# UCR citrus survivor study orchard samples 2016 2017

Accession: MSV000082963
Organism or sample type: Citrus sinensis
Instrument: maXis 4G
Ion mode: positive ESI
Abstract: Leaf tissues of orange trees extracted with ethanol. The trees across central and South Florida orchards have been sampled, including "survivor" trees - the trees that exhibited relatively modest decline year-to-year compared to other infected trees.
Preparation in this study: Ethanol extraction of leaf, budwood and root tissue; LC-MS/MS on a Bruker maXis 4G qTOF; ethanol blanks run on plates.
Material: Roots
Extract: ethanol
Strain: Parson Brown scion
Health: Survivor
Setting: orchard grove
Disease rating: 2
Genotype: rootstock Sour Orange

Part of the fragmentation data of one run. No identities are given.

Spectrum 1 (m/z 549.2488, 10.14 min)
549.254 100
547.487 12
546.482 11
536.997 10
529.831 10
527.973 10
526.492 10
522.260 12
521.259 13
519.807 12
505.196 9
503.204 7
491.772 8
489.351 10
484.886 7
476.219 21
473.698 9
461.198 13
460.242 14
448.223 9
447.167 13
433.193 7
432.791 9
404.400 8
392.795 7
369.371 17
368.842 8
298.275 12

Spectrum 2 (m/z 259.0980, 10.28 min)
253.951 22
252.970 38
248.947 46
243.062 58
238.877 32
235.903 46
234.990 58
234.931 100
229.046 96
227.065 72
221.898 42
217.092 52
217.041 66
216.933 48
207.017 42
205.049 98
201.045 48
198.924 42
196.061 84
193.908 46
185.122 58
182.066 50
174.988 46
133.065 40
128.060 40

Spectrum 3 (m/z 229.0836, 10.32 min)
229.087 100
226.876 11
222.992 4
222.942 13
222.830 8
214.091 7
213.055 4
212.953 7
211.078 15
204.955 10
200.966 7
190.105 6
187.025 7
186.958 10
186.789 13
175.038 15
171.044 7
169.114 4
167.019 7
165.962 8
164.962 7
163.957 5
163.935 8
159.040 6
145.946 5
130.062 6
129.971 5
118.960 7

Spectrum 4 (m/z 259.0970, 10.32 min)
259.094 100
252.955 6
243.942 8
234.942 14
231.969 7
230.931 6
230.080 7
230.057 12
229.083 7
229.046 18
222.878 6
218.933 9
217.043 10
212.920 5
210.920 6
207.872 5
205.046 22
202.896 7
199.072 11
198.910 8
193.043 7
189.053 13
163.003 7

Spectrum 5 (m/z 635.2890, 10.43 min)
635.285 100
608.294 3
607.285 3
607.234 2
605.515 2
594.422 1
576.269 6
575.264 11
548.245 2
547.263 5
529.218 1
519.257 2
519.216 2
501.792 1
501.233 2
491.216 2
487.210 2
476.212 1
475.210 4
474.197 3
473.202 2
461.205 3
447.218 4
446.207 2
445.210 2
431.183 1
362.883 1
278.892 1

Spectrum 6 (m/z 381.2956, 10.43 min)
381.299 100
379.285 9
376.661 5
373.293 15
361.277 6
352.873 5
343.241 9
342.310 6
341.229 5
340.845 9
335.856 6
333.859 6
331.069 7
320.339 6
313.373 10
313.202 15
313.169 3
296.960 4
283.977 7
280.124 7
275.812 8
264.915 7
239.071 6
189.004 5
185.892 6
167.017 7
118.035 12

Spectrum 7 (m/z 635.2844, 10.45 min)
635.287 100
607.279 3
589.234 1
577.271 2
576.265 5
575.258 14
548.242 1
547.266 3
547.240 3
529.227 1
520.204 1
519.232 3
519.192 2
491.208 2
489.211 2
487.194 2
476.216 3
475.212 3
474.204 2
460.233 1
448.226 2
447.214 2
446.206 4
445.210 1
432.196 2
417.178 1
344.233 1
263.115 2

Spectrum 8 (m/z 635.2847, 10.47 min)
635.289 100
607.286 6
607.235 5
603.276 4
602.817 5
578.274 4
576.263 12
576.180 5
575.270 16
574.684 4
549.260 5
547.272 9
528.778 4
524.736 7
519.113 6
505.741 6
487.177 6
479.892 4
475.214 11
474.206 8
456.935 6
432.186 6
417.211 6
416.979 6
415.199 4
378.853 6
278.878 4
253.839 5

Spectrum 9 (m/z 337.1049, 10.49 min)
337.103 100
335.304 10
331.210 6
329.882 9
326.996 12
326.871 9
317.364 10
308.851 8
296.864 10
294.910 10
292.885 10
275.886 11
257.867 6
232.896 8
222.072 9
217.938 7
213.167 5
212.088 13
210.985 11
163.104 6
140.984 8

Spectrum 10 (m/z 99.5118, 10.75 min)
99.510 29
97.009 100
88.005 12
78.997 18

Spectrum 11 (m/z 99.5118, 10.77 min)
97.011 100
95.024 26
88.006 40

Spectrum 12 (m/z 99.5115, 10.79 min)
98.006 55
97.030 26
97.005 100
89.001 33

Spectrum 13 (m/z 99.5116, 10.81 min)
97.008 43
88.003 100
81.039 62

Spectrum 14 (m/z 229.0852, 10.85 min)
214.067 27
213.046 75
210.192 40
204.978 23
200.943 52
187.042 67
185.156 35
185.060 29
184.881 57
183.082 53
181.976 29
181.947 35
175.037 100
165.060 23
157.062 29
145.953 39
130.973 39

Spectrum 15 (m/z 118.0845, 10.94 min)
118.084 100
112.953 7
97.007 8
94.942 12

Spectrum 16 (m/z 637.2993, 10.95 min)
637.301 100
621.302 4
620.297 11
619.293 24
605.283 3
588.266 3
587.266 13
573.259 3
560.266 12
559.268 40
531.254 4
513.230 3
504.234 4
503.242 4
499.212 4
489.239 3
487.245 3
486.212 3
485.234 6
477.224 3
475.215 4
473.216 3
471.216 3
461.209 3
460.227 3
444.230 3
422.248 5
421.238 3

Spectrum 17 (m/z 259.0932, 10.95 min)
259.095 100
257.142 15
253.947 5
253.905 7
252.946 21
243.069 16
234.929 10
229.042 11
227.065 10
226.880 10
219.093 10
218.883 6
217.891 9
217.058 18
213.968 6
212.927 14
203.884 8
202.059 13
201.035 7
200.072 10
199.104 8
190.099 13
190.060 14
189.050 9
184.051 10
175.073 9
172.909 10
162.032 11

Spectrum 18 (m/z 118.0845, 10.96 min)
118.084 100
94.944 7
76.931 7

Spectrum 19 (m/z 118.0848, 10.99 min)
118.085 100
97.020 6
78.983 5
76.931 11
76.036 5

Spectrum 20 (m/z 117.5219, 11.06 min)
104.941 100

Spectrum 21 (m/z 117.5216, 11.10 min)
76.930 100

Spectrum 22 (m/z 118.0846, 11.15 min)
118.085 100
108.943 6
94.947 9
85.945 5
76.929 8

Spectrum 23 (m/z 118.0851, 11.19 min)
118.085 100
76.932 7

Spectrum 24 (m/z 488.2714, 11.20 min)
488.276 100
454.944 7
442.787 6
438.781 9
418.855 7
402.705 7
353.210 9
352.732 6
349.162 11
336.198 20
335.186 44
335.092 8
321.164 9
317.176 21
317.128 5
297.247 6
297.137 6
279.043 5
261.220 6
257.103 6
253.117 7
239.130 6
197.001 6
191.027 6
173.010 6
166.837 11
133.098 6
97.104 6

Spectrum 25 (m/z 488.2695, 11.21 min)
488.270 100
353.203 8
344.944 10
339.178 14
336.244 8
335.242 8
335.185 41
325.955 8
317.179 32
300.970 11
289.142 8
277.138 11
261.224 8
259.832 7
221.944 8
219.018 11
217.863 12
212.085 7
195.013 8
183.041 9
178.883 7
177.125 8
171.116 10
164.960 7
144.982 8
127.041 8
119.082 7
110.973 7

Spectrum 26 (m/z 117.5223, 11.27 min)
76.936 100

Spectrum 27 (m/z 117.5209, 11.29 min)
106.013 65
95.950 27
94.943 68
76.934 100

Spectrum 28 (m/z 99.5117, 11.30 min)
99.514 71
97.006 100
88.003 26

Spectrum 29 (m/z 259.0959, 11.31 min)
259.096 100
253.947 8
252.955 8
244.078 9
242.116 12
236.174 15
235.900 19
234.930 10
234.903 14
233.892 8
230.087 14
229.049 31
227.065 19
217.879 6
216.033 15
215.084 5
196.865 10
193.910 10
188.070 13
178.050 6
172.087 12
160.956 6
148.093 9
90.974 10

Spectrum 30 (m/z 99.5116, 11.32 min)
97.131 11
97.013 100
96.989 21
74.936 18

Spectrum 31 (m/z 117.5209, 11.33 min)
114.024 100
109.967 80
94.941 73

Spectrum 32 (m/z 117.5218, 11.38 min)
114.951 53
112.949 100
97.011 58

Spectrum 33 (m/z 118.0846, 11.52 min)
118.085 100
76.933 7

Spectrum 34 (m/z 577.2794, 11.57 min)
577.283 100
555.937 7
551.294 9
550.294 17
549.283 35
512.743 7
505.878 7
504.254 12
503.244 35
489.215 7
487.467 12
477.262 9
476.220 17
475.242 12
461.199 10
460.226 7
453.717 7
447.219 9
433.728 7
422.233 7
421.233 9
419.241 8
407.212 9
406.208 10
403.207 7
371.162 7
342.819 7
279.008 12

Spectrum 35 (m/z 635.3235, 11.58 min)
635.323 100
633.200 1
607.300 2
563.308 5
562.289 3
561.287 10
535.261 2
533.249 4
520.246 1
519.239 3
489.278 1
487.266 1
473.223 1
462.248 1
461.239 6
460.227 5
459.224 1
449.503 1
449.220 1
447.225 3
446.213 2
445.202 2
433.231 1
432.195 2
431.182 2
419.180 1
418.178 1
417.183 1

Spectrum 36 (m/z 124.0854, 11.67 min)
124.086 100
107.058 1
102.968 1

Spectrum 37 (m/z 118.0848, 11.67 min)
118.085 100
112.955 8
94.944 10

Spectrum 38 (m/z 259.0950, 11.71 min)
259.096 100
257.260 9
244.071 17
238.875 11
237.923 10
234.906 14
229.052 22
228.078 12
227.068 8
217.046 8
205.056 8
203.108 5
202.026 6
198.912 9
188.043 12
177.055 6
176.852 11
175.931 9
150.044 7
133.974 18

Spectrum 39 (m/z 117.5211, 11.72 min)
113.021 97
76.038 100

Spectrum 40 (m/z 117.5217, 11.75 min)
112.949 40
104.936 83
94.945 54
76.934 100

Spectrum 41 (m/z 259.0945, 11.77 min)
259.095 100
256.296 5
252.910 7
244.064 17
243.064 10
240.225 9
235.887 8
229.048 18
227.072 6
217.891 8
217.050 20
214.883 10
213.049 8
212.877 15
205.047 10
202.081 8
198.068 9
189.052 10
184.077 9
172.067 7
127.055 6

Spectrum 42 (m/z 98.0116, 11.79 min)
98.071 30
98.020 30
97.074 23
97.010 100
96.995 26

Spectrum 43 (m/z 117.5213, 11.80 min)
107.519 67
89.287 100

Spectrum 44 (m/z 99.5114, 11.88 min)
99.511 100
97.504 20
97.008 43
90.506 22
88.004 20

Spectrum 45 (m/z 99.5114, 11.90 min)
97.996 23
97.028 50
97.009 100
96.907 42
88.002 32

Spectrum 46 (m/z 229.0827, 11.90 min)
229.084 100
213.173 7
213.054 17
203.138 10
199.078 10
186.978 9
186.087 7
185.212 9
177.060 7
175.037 9
173.111 13
173.058 12
167.075 7
163.966 8
163.036 8
145.950 4
144.063 8
143.979 7

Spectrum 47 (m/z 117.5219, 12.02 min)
103.956 57
92.948 100
76.930 90

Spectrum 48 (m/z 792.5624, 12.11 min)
647.828 9
615.484 6
614.489 31
614.450 10
613.489 65
597.298 9
596.483 7
595.476 7
557.408 6
539.561 7
521.414 7
520.298 15
519.295 17
439.751 6
337.265 12
336.259 6
335.256 100
261.224 9
243.189 6
243.084 7
174.024 6
147.113 8
145.099 12
134.101 10
133.099 6
131.084 6
121.102 8
109.099 8

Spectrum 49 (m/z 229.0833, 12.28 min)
229.084 100
214.056 10
213.053 26
200.113 7
190.101 8
189.081 10
188.983 8
187.108 8
186.976 6
186.056 6
184.888 17
181.974 12
175.039 28
171.066 9
163.964 5
161.090 8
160.077 8
157.062 6
143.961 5
142.986 8
133.022 7

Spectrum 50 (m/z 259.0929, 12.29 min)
259.094 100
253.908 15
252.909 7
247.108 4
245.077 7
244.074 7
237.893 8
236.892 9
235.900 12
232.883 8
230.918 6
230.051 8
229.050 29
228.042 13
223.898 8
217.083 9
217.047 6
215.078 16
213.105 8
207.890 7
192.874 10
187.038 9
174.069 11
171.958 5
143.090 7
97.030 10

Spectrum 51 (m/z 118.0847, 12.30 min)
118.084 100
100.037 5
95.027 8
76.929 6
